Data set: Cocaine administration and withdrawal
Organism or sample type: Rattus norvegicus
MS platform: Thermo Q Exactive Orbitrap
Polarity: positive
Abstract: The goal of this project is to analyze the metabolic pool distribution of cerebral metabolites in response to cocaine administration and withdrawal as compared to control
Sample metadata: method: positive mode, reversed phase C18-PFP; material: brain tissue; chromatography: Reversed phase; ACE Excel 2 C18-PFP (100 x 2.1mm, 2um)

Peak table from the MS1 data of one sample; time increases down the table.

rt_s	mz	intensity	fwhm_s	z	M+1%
116	352.1	6.7e4	6	-	-
116	209.2	4.0e4	17	-	-
116	343.0	9.0e4	3	1	27
116	536.8	5.7e4	2	1	22
116	514.0	5.3e4	2	-	-
116	402.5	4.9e4	3	-	-
116	536.1	4.3e4	3	-	-
117	189.1	1.2e5	2	1	23
117	185.3	7.5e4	19	-	-
117	223.2	5.7e4	5	-	-
117	382.1	4.5e4	2	-	-
117	219.1	3.0e4	3	-	-
117	212.1	1.1e5	4	-	-
117	195.1	8.7e4	19	-	-
117	226.2	4.6e4	3	-	-
117	298.1	4.1e4	3	-	-
117	246.2	2.7e4	2	-	-
117	264.0	4.8e4	2	-	-
117	217.1	4.0e4	19	-	-
117	526.6	3.7e4	2	1	24
117	351.3	2.9e4	2	-	-
118	434.3	7.7e4	2	-	-
118	234.0	3.8e4	13	-	-
118	155.2	3.6e4	20	-	-
118	250.3	2.7e4	10	-	-
118	249.2	8.9e4	8	-	-
118	165.0	4.0e4	7	-	-
118	435.0	2.7e4	2	-	-
119	524.8	3.8e4	3	-	-
120	594.0	1.0e5	3	1	35
120	461.1	8.8e4	4	1	31
120	601.6	1.1e5	2	-	-
120	460.9	9.6e4	3	1	29
120	437.9	6.2e4	3	-	-
120	492.1	6.1e4	2	1	41
120	242.1	5.9e4	3	-	-
120	281.0	5.8e4	3	1	29
120	319.1	4.5e4	3	-	-
120	361.4	3.3e4	3	-	-
120	901.7	3.0e4	2	1	91
120	320.1	2.7e4	2	-	-
120	238.2	2.8e4	3	-	-
121	473.3	1.1e5	2	1	20
121	519.9	6.9e4	2	1	31
121	382.1	4.4e4	3	-	-
121	631.0	4.4e4	3	-	-
121	184.2	4.0e4	10	-	-
121	536.9	3.9e4	1	-	-
121	630.2	2.9e4	3	-	-
121	740.6	9.2e4	2	1	39
121	767.8	3.3e4	2	1	52
121	378.9	2.8e4	3	-	-
122	386.1	1.1e5	3	1	13
122	257.1	6.4e4	2	-	-
122	380.2	4.9e4	2	-	-
122	731.4	4.5e4	1	-	-
122	381.1	3.4e4	3	-	-
122	447.0	2.9e4	3	-	-
122	756.4	2.7e4	3	-	-
122	419.9	9.4e4	3	1	20
122	546.0	4.9e4	2	-	-
123	342.0	1.0e5	2	1	23
123	420.1	8.6e4	3	1	22
123	201.1	6.1e4	3	-	-
123	232.1	5.2e4	2	-	-
123	428.0	4.9e4	2	-	-
123	578.2	4.9e4	4	1	39
123	263.9	4.5e4	2	-	-
123	233.2	2.7e4	4	-	-
123	666.0	7.2e4	2	-	-
123	315.2	4.1e4	2	-	-
123	351.3	3.5e4	3	-	-
123	183.1	2.9e4	19	-	-
123	352.2	2.7e4	1	-	-
123	230.0	2.7e4	3	-	-
124	229.0	8.5e4	2	-	-
124	597.9	5.1e4	2	1	17
124	457.9	4.7e4	3	1	30
124	293.2	2.9e4	3	-	-
124	551.0	7.4e4	2	1	31
124	657.4	4.1e4	3	-	-
124	746.6	3.1e4	2	-	-
124	429.1	3.0e4	2	1	33
124	658.1	3.4e4	3	-	-
124	290.4	3.3e4	1	-	-
125	187.0	4.8e4	19	-	-
125	591.0	3.0e4	2	1	29
125	238.2	4.9e4	2	-	-
125	237.2	3.7e4	3	-	-
126	509.7	8.5e4	2	1	36
126	368.1	7.6e4	3	1	27
126	471.0	3.6e4	2	-	-
126	937.3	2.7e4	2	-	-
127	180.2	9.2e4	19	-	-
127	295.1	3.4e4	2	1	33
127	374.7	6.8e4	2	-	-
127	423.5	4.8e4	2	-	-
127	258.6	4.6e4	3	-	-
128	259.0	4.6e4	3	-	-
129	253.2	6.3e4	2	1	25
129	288.1	3.4e4	4	-	-
129	280.0	3.3e4	5	-	-
129	499.1	3.0e4	2	1	50
130	424.2	2.9e4	2	-	-
130	436.0	5.6e4	2	1	32
130	301.3	5.1e4	2	-	-
130	83.0	3.1e4	4	-	-
130	323.2	2.7e4	2	-	-
131	405.0	1.2e5	2	1	29
131	418.1	1.1e5	2	-	-
131	300.4	6.4e4	2	-	-
131	192.2	5.2e4	2	-	-
131	929.1	4.8e4	2	-	-
131	193.3	3.9e4	2	-	-
131	271.1	3.7e4	2	-	-
131	269.9	3.7e4	2	-	-
131	191.2	2.6e4	4	-	-
131	743.4	4.4e4	2	-	-
131	265.9	4.4e4	2	-	-
131	824.8	2.8e4	2	-	-
132	431.0	9.3e4	2	1	43
132	397.9	6.9e4	2	-	-
132	264.8	5.6e4	2	-	-
132	317.8	4.4e4	2	-	-
132	869.9	3.9e4	2	1	56
132	399.3	3.8e4	2	-	-
132	427.0	3.7e4	3	-	-
132	82.5	3.4e4	2	-	-
132	335.7	3.2e4	2	-	-
132	373.1	3.2e4	4	-	-
132	372.2	2.7e4	4	-	-
132	443.1	2.7e4	3	-	-
132	288.2	1.1e5	2	-	-
132	223.2	9.8e4	2	-	-
132	707.0	7.8e4	3	1	31
132	818.0	3.4e4	3	-	-
133	281.1	8.6e4	2	-	-
133	117.2	7.0e4	2	-	-
133	350.6	3.7e4	2	-	-
133	298.1	3.1e4	2	-	-
133	134.2	3.0e4	5	-	-
133	261.2	9.9e4	2	1	19
133	164.1	7.6e4	2	-	-
133	147.1	6.0e4	3	-	-
134	456.4	4.1e4	2	-	-
134	646.0	3.4e4	5	-	-
134	457.4	3.2e4	3	-	-
134	645.8	2.9e4	4	-	-
135	696.6	9.6e4	2	1	37
135	295.1	6.4e4	2	-	-
135	467.1	3.0e4	3	1	30
135	442.2	3.0e4	2	-	-
135	495.4	3.0e4	3	-	-
136	301.3	8.4e4	2	1	33
136	157.2	2.9e4	19	-	-
136	124.2	4.5e4	19	-	-
137	229.2	4.5e4	3	-	-
137	482.0	4.4e4	2	-	-
138	500.0	2.6e4	3	-	-
138	253.2	4.5e4	6	-	-
138	292.4	3.3e4	2	-	-
138	389.3	2.8e4	2	-	-
139	300.4	8.4e4	2	-	-
139	507.7	4.6e4	2	-	-
139	129.2	3.9e4	48	-	-
139	222.1	5.2e4	3	-	-
140	306.2	8.8e4	2	1	24
140	356.1	4.0e4	2	-	-
140	242.9	3.5e4	2	-	-
140	221.2	3.3e4	8	-	-
140	194.1	9.0e4	3	-	-
140	573.9	2.7e4	4	-	-
140	295.1	6.7e4	3	-	-
140	176.1	5.3e4	3	-	-
140	225.2	5.2e4	3	-	-
140	159.1	4.3e4	4	-	-
140	148.1	4.2e4	13	-	-
140	578.0	2.9e4	3	1	43
140	287.1	2.6e4	3	-	-
141	172.1	5.6e4	3	-	-
141	469.2	5.0e4	2	-	-
141	925.2	3.9e4	3	-	-
141	137.2	3.9e4	3	-	-
141	80.3	3.3e4	19	-	-
141	234.0	3.1e4	14	-	-
141	442.0	2.7e4	3	1	35
141	144.2	4.1e4	7	-	-
141	173.1	3.5e4	19	-	-
142	654.0	2.8e4	3	-	-
142	441.0	4.8e4	3	-	-
143	248.1	3.7e4	3	-	-
144	345.0	3.7e4	2	1	32
144	976.8	3.3e4	4	-	-
144	104.3	4.8e4	18	-	-
144	526.8	3.5e4	3	1	36
144	686.2	3.4e4	3	-	-
144	262.2	8.4e4	2	1	31
144	87.2	6.0e4	19	-	-
144	627.4	3.3e4	3	-	-
144	395.4	2.9e4	3	-	-
145	814.1	8.5e4	3	-	-
145	813.3	8.3e4	3	-	-
145	375.1	5.9e4	2	-	-
145	610.7	3.4e4	5	-	-
146	413.0	8.2e4	2	1	21
146	976.2	4.3e4	2	-	-
146	224.1	4.9e4	6	-	-
146	254.0	4.0e4	3	-	-
146	161.1	3.3e4	20	-	-
146	693.9	3.0e4	3	-	-
147	160.1	1.1e5	2	-	-
147	261.2	1.1e5	2	-	-
147	283.1	7.8e4	2	-	-
147	305.2	6.3e4	2	-	-
147	237.1	5.5e4	2	-	-
147	482.5	4.4e4	2	-	-
147	643.0	4.1e4	3	1	53
147	545.4	3.6e4	2	-	-
147	315.2	3.2e4	2	-	-
147	477.3	1.1e5	2	1	17
147	314.1	8.4e4	2	-	-
147	794.1	7.0e4	2	-	-
147	177.1	5.4e4	4	-	-
147	494.4	2.9e4	2	-	-
147	284.3	2.6e4	2	-	-
147	794.6	8.6e4	2	-	-
147	354.2	5.4e4	2	1	33
147	495.0	5.3e4	4	1	26
147	426.0	4.1e4	2	1	37
148	457.3	6.8e4	2	1	47
148	659.5	6.3e4	2	-	-
148	761.7	5.7e4	3	1	39
148	491.0	3.0e4	2	1	43
148	761.3	7.4e4	2	1	30
148	95.1	6.5e4	2	-	-
148	218.1	4.9e4	4	-	-
148	660.0	3.1e4	2	-	-
149	206.1	6.8e4	6	-	-
149	435.8	6.3e4	2	-	-
149	307.1	4.3e4	3	1	24
149	652.9	4.0e4	3	-	-
149	330.1	2.8e4	7	-	-
149	703.5	1.2e5	2	1	27
149	329.0	3.4e4	3	-	-
149	704.1	6.0e4	2	-	-
150	348.1	5.0e4	5	-	-
150	983.6	3.2e4	3	-	-
150	486.2	3.0e4	2	-	-
150	199.0	6.5e4	18	-	-
150	214.0	4.4e4	2	-	-
150	179.2	3.7e4	2	-	-
150	402.5	3.7e4	3	-	-
151	797.2	2.9e4	4	-	-
151	414.1	1.0e5	3	-	-
151	299.9	6.8e4	4	-	-
151	798.1	4.2e4	3	-	-
151	402.8	3.8e4	2	-	-
151	613.0	3.7e4	2	-	-
151	387.9	3.6e4	3	-	-
151	364.8	9.7e4	2	-	-
151	552.7	7.6e4	3	1	20
151	558.7	6.9e4	2	-	-
151	432.3	6.1e4	2	-	-
151	774.6	6.0e4	2	-	-
151	249.2	5.9e4	4	-	-
151	445.9	5.7e4	4	-	-
151	433.2	5.5e4	3	-	-
151	581.9	5.4e4	3	-	-
151	362.3	5.4e4	2	-	-
151	516.8	5.1e4	2	-	-
151	539.5	5.0e4	3	-	-
151	581.0	4.4e4	3	-	-
151	649.7	4.3e4	3	-	-
151	662.5	4.3e4	4	-	-
151	272.1	3.9e4	2	-	-
151	580.1	3.8e4	2	-	-
151	651.8	3.6e4	5	-	-
151	398.3	3.5e4	3	-	-
151	435.7	3.5e4	2	-	-
151	300.9	3.4e4	3	-	-
151	453.1	3.1e4	3	-	-
151	772.8	2.9e4	2	-	-
151	695.4	2.8e4	6	-	-
152	433.7	1.0e5	2	1	35
152	432.7	9.7e4	3	-	-
152	363.4	9.5e4	2	-	-
152	448.4	9.5e4	3	-	-
152	557.7	7.9e4	4	-	-
152	483.1	7.6e4	3	1	21
152	361.1	7.5e4	2	-	-
152	439.9	6.9e4	3	-	-
152	443.2	5.9e4	3	-	-
152	577.8	5.2e4	4	-	-
152	431.3	4.9e4	2	-	-
152	451.9	4.7e4	3	-	-
152	630.7	4.5e4	3	-	-
152	381.2	4.5e4	2	-	-
152	230.1	4.4e4	4	-	-
152	648.2	4.3e4	3	-	-
152	105.1	4.3e4	27	-	-
152	442.2	4.0e4	2	-	-
152	334.1	3.6e4	1	-	-
152	571.2	3.5e4	5	-	-
152	258.0	3.2e4	3	-	-
152	438.7	3.0e4	2	-	-
152	647.5	2.8e4	4	-	-
152	624.4	2.7e4	3	-	-
152	254.1	2.7e4	3	-	-
152	533.1	2.7e4	3	-	-
152	597.8	9.1e4	4	-	-
152	584.1	9.1e4	3	-	-
152	577.0	7.6e4	3	-	-
152	657.7	6.9e4	5	1	30
152	582.9	6.8e4	2	-	-
152	374.2	5.9e4	3	-	-
152	599.5	5.8e4	3	-	-
152	564.6	5.3e4	2	-	-
152	586.8	4.7e4	2	-	-
152	229.1	4.4e4	4	-	-
152	605.0	4.2e4	4	-	-
152	557.1	3.9e4	4	-	-
152	558.0	3.6e4	5	-	-
152	579.1	3.6e4	3	-	-
152	380.3	3.3e4	2	-	-
152	512.7	3.3e4	3	-	-
152	703.2	2.9e4	4	-	-
152	692.9	2.7e4	3	-	-
152	675.9	2.7e4	4	-	-
152	299.1	2.6e4	3	-	-
152	790.9	2.6e4	2	-	-
153	601.6	1.0e5	2	-	-
153	444.9	7.1e4	4	-	-
153	390.1	7.1e4	4	-	-
153	590.3	6.8e4	4	-	-
153	444.0	5.1e4	4	-	-
153	588.1	4.1e4	4	-	-
153	727.9	3.9e4	3	-	-
153	651.2	3.8e4	4	-	-
153	406.2	3.4e4	2	-	-
153	672.2	3.4e4	3	-	-
153	757.3	3.3e4	4	-	-
153	567.4	3.0e4	3	-	-
153	560.9	2.7e4	3	-	-
153	405.0	2.7e4	4	-	-
153	384.9	1.0e5	2	-	-
153	274.0	7.5e4	2	1	19
153	590.8	6.9e4	3	-	-
153	598.9	6.5e4	3	1	56
153	589.0	4.1e4	3	-	-
153	666.3	3.7e4	3	-	-
153	670.3	3.2e4	3	-	-
153	244.2	3.1e4	4	-	-
153	634.2	3.0e4	4	-	-
153	545.6	2.9e4	4	-	-
153	285.1	2.8e4	6	-	-
153	603.0	2.8e4	3	-	-
153	608.5	2.8e4	4	-	-
153	618.2	2.7e4	5	-	-
154	606.0	1.1e5	1	1	63
154	592.2	8.2e4	3	-	-
154	384.3	8.1e4	3	-	-
154	302.1	7.5e4	3	-	-
154	110.2	5.1e4	3	-	-
154	245.0	4.9e4	3	-	-
154	216.2	4.0e4	4	-	-
154	622.9	3.9e4	3	-	-
154	246.1	3.5e4	3	-	-
154	706.4	3.0e4	3	-	-
154	614.8	2.9e4	2	-	-
154	627.0	2.9e4	3	-	-
154	316.0	6.9e4	3	1	30
154	217.1	6.0e4	3	-	-
154	653.3	3.5e4	4	-	-
154	422.1	2.9e4	1	-	-
154	616.7	2.9e4	5	-	-
154	319.0	2.9e4	3	-	-
154	584.7	6.8e4	2	-	-
154	908.6	5.4e4	3	1	30
154	611.3	3.7e4	5	-	-
154	701.7	3.5e4	2	-	-
154	318.1	3.3e4	3	-	-
154	583.7	3.1e4	3	-	-
155	585.5	1.0e5	2	-	-
155	524.0	7.8e4	6	-	-
155	531.6	6.2e4	6	1	29
155	611.9	5.8e4	2	-	-
155	398.9	5.5e4	2	-	-
155	481.1	4.1e4	4	-	-
155	755.6	9.6e4	4	-	-
155	947.7	7.4e4	3	-	-
155	523.7	5.3e4	6	-	-
155	158.2	5.1e4	3	-	-
155	509.7	5.0e4	2	-	-
155	399.3	4.4e4	6	-	-
155	160.2	3.2e4	7	-	-
155	568.5	3.2e4	2	-	-
155	599.6	2.8e4	3	-	-
156	607.5	5.3e4	2	-	-
156	764.1	4.3e4	2	-	-
156	510.2	2.7e4	3	-	-
